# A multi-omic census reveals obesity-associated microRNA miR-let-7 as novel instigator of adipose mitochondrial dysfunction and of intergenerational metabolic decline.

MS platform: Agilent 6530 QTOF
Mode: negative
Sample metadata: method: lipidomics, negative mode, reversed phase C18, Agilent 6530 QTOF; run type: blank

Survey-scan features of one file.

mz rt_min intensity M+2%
941.007 12.15 9.6e2 -
1030.993 12.16 1.1e3 -
915.012 12.16 1.6e3 -
930.985 12.16 1.2e3 -
303.070 12.16 9.1e2 -
482.154 12.17 1.4e3 -
859.012 12.17 1.2e3 -
179.064 12.17 1.1e3 -
361.128 12.17 1.0e3 -
128.037 12.17 1.0e3 -
285.025 12.17 9.7e2 -
289.024 12.18 1.1e3 -
793.002 12.18 1.0e3 -
448.039 12.18 1.0e3 -
1079.000 12.18 9.7e2 -
977.006 12.18 9.5e2 -
299.196 12.18 9.2e2 -
760.985 12.18 9.2e2 -
382.132 12.19 1.1e3 -
609.993 12.19 9.6e2 -
220.999 12.20 1.6e3 -
997.008 12.20 1.2e3 -
261.139 12.20 9.4e2 -
725.006 12.20 1.3e3 -
255.017 12.20 1.2e3 -
644.977 12.20 9.9e2 -
292.040 12.20 9.5e2 -
308.002 12.21 1.7e3 -
179.058 12.21 1.3e3 -
226.983 12.21 1.3e3 -
396.988 12.22 1.1e3 -
962.041 12.22 9.9e2 -
239.001 12.23 1.5e3 -
827.002 12.23 1.4e3 -
161.048 12.23 1.1e3 -
499.166 12.23 9.7e2 -
1176.982 12.23 9.1e2 -
531.013 12.24 1.5e3 -
299.147 12.24 1.4e3 -
382.138 12.24 1.1e3 -
